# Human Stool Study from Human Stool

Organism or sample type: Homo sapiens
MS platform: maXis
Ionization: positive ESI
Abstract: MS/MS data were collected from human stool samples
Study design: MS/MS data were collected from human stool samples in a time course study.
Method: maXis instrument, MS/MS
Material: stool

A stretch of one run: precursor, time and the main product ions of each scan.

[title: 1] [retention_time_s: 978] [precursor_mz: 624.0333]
622.030[100]
540.004[16]
393.973[4]
477.989[4]
475.994[4]
558.016[3]
455.989[3]
415.973[3]
331.952[3]
624.034[3]
289.942[2]
541.009[2]
333.949[2]

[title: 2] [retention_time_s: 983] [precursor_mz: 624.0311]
622.029[100]
540.005[16]
477.986[8]
455.985[5]
393.970[5]
624.035[4]
558.015[4]
415.967[4]
475.990[3]
331.954[3]
541.008[2]

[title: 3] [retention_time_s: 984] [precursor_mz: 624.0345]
622.029[100]
540.004[17]
477.988[8]
558.014[6]
475.994[6]
393.968[5]
624.033[4]
455.985[3]
331.953[2]
329.956[2]

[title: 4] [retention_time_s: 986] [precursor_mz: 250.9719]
115.959[100]
133.969[24]
116.957[18]
188.972[18]
117.956[18]
185.926[15]
229.956[15]
167.914[14]
114.960[12]
136.977[12]
99.987[12]
151.983[11]
138.047[11]
177.919[11]
149.906[10]
185.894[10]
190.932[10]
191.932[10]

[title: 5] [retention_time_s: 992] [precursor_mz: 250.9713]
115.959[100]
133.969[38]
170.956[22]
185.929[21]
117.959[19]
211.925[16]
98.986[15]
114.964[13]
204.955[12]
208.939[12]
186.961[11]
190.872[11]
241.108[10]
168.924[10]
116.968[10]
161.014[10]
163.897[10]
140.899[9]

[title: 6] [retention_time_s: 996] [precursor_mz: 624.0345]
622.029[100]
540.007[15]
477.987[7]
558.017[5]
455.989[4]
475.994[4]
393.973[3]
415.969[3]
413.978[3]
624.035[3]
351.957[2]
541.010[2]
289.944[2]

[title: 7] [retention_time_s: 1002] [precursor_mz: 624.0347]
622.030[100]
540.004[14]
477.989[5]
558.014[5]
393.969[4]
475.993[4]
331.953[4]
415.973[3]
455.991[3]
624.035[3]
413.980[3]
351.956[3]

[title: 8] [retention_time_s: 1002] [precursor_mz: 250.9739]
115.960[100]
133.968[37]
185.926[23]
167.920[19]
117.955[15]
203.943[13]
175.891[12]
167.858[12]
189.952[12]
220.848[12]
229.865[12]
192.875[12]
129.023[12]
134.979[12]
45.037[11]
113.962[11]
158.014[11]
186.937[11]

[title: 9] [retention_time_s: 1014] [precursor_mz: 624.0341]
622.029[100]
540.004[15]
477.990[8]
558.018[6]
475.994[4]
393.971[4]
455.985[4]
541.008[4]
413.978[4]
624.027[3]
415.969[3]
331.952[3]
269.936[3]

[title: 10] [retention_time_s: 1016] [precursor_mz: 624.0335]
622.029[100]
540.006[18]
477.991[9]
558.016[5]
455.986[5]
415.970[4]
475.995[4]
413.979[3]
289.945[3]
393.969[3]
624.034[3]
351.962[2]
457.979[2]

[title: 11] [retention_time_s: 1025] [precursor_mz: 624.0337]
622.030[100]
540.007[14]
477.987[8]
558.015[7]
393.967[6]
475.994[4]
624.035[3]
415.972[3]
541.004[3]
455.988[3]
331.953[2]
457.982[2]

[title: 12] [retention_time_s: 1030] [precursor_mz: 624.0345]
622.029[100]
540.007[16]
558.014[8]
477.988[5]
393.972[4]
475.992[4]
455.984[3]
624.036[3]
413.976[2]

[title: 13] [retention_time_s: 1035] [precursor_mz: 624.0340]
622.029[100]
540.006[20]
477.988[7]
558.013[7]
475.994[6]
393.967[4]
413.976[4]
455.987[4]
624.038[3]
395.967[2]
415.969[2]
331.953[2]
333.949[2]
541.006[2]

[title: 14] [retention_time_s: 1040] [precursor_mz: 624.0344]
622.030[100]
540.005[14]
477.989[7]
393.970[4]
558.015[4]
455.986[4]
475.995[3]
541.008[3]
331.953[3]
624.034[2]
413.977[2]
415.973[2]

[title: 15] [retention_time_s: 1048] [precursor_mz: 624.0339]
622.028[100]
540.004[20]
477.986[10]
393.971[7]
475.991[6]
558.016[5]
413.976[5]
331.953[4]
455.986[4]
624.038[4]
541.005[4]
415.968[3]
351.957[3]
559.017[2]

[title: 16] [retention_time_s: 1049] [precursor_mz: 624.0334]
622.028[100]
540.005[13]
477.988[7]
558.015[5]
475.992[5]
624.028[4]
393.971[4]
351.963[3]
455.989[3]
457.979[3]
415.973[2]
289.940[2]
541.012[2]

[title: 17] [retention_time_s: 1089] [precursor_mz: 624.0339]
622.030[100]
540.005[19]
477.988[10]
393.974[8]
558.017[6]
624.029[5]
475.998[4]
331.949[4]
415.975[4]
455.991[4]
541.005[3]
289.939[3]
351.962[3]
353.957[2]
413.980[2]

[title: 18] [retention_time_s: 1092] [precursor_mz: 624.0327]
622.030[100]
540.005[15]
477.987[7]
413.974[5]
475.996[5]
558.016[4]
455.989[4]
393.971[4]
624.032[3]
478.987[3]
331.956[3]
541.005[2]

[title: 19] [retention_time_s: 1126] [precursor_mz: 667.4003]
667.404[100]
327.230[25]
263.230[25]
365.145[24]
443.149[19]
328.235[18]
141.128[18]
299.256[18]
207.202[17]
208.142[17]
355.183[17]
197.155[17]
395.366[16]
536.718[16]
235.233[16]
221.226[16]
641.410[16]
176.150[15]

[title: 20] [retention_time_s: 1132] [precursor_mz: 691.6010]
691.598[100]
321.238[69]
351.252[14]
322.243[13]
643.445[9]
522.521[9]
373.225[9]
365.123[9]
365.278[7]
523.525[7]
327.207[6]
359.176[6]
166.154[6]
373.961[6]
363.290[6]
435.330[6]
195.009[6]
384.236[6]

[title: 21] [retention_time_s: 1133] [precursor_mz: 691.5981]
691.595[100]
321.240[56]
322.243[28]
520.527[11]
427.165[10]
257.221[9]
523.524[9]
146.017[9]
610.661[9]
212.083[9]
363.211[9]
203.012[8]
243.078[8]
373.281[8]
442.129[8]
128.153[8]
196.882[8]
311.258[8]

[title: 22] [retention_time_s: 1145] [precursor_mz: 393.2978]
149.023[100]
158.994[34]
189.004[32]
173.012[31]
177.011[31]
150.026[28]
131.003[27]
174.990[23]
115.962[23]
271.125[22]
170.998[22]
143.000[21]
185.011[19]
331.175[18]
199.027[18]
329.170[18]
184.986[18]
203.021[17]

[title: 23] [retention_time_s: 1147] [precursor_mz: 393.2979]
149.022[100]
158.996[30]
174.988[27]
98.961[25]
189.003[25]
313.173[24]
173.009[22]
170.996[19]
177.012[19]
181.049[19]
184.985[18]
156.982[18]
199.027[17]
131.000[17]
167.039[17]
185.009[17]
142.998[15]
134.093[14]

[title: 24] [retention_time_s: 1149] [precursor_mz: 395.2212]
174.991[100]
158.993[98]
170.995[89]
173.009[72]
184.984[63]
185.009[59]
189.005[54]
199.026[45]
116.974[45]
126.966[43]
167.034[41]
199.000[40]
130.999[38]
176.985[37]
331.175[35]
313.166[35]
209.083[33]
177.006[32]

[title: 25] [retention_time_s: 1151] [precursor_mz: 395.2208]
170.994[100]
189.006[98]
174.991[96]
173.009[92]
158.995[55]
156.978[50]
313.166[49]
140.995[46]
167.036[46]
331.179[46]
145.016[45]
185.008[45]
195.066[41]
184.984[40]
187.028[40]
199.002[36]
181.049[32]
143.000[32]

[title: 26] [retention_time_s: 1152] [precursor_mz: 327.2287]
327.227[100]
215.891[44]
192.872[35]
261.897[33]
115.962[28]
243.883[27]
325.212[21]
238.883[21]
217.885[20]
234.901[20]
233.898[17]
210.881[17]
246.880[15]
192.890[15]
189.000[14]
282.317[13]
249.878[13]
222.867[12]

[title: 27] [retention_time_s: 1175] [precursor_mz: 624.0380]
622.029[100]
540.008[16]
558.013[5]
475.991[4]
455.987[3]
393.967[3]
477.985[3]
332.951[3]
622.133[3]
413.974[3]
541.005[3]
415.971[3]
287.947[2]
125.989[2]
329.960[2]

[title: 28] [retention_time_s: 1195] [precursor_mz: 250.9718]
115.959[100]
133.970[42]
113.966[30]
97.992[21]
117.955[16]
203.935[13]
114.960[11]
187.897[11]
170.951[10]
238.897[10]
172.116[9]
158.943[9]
170.966[9]
177.913[9]
131.975[9]
156.894[8]
184.896[8]
54.919[8]
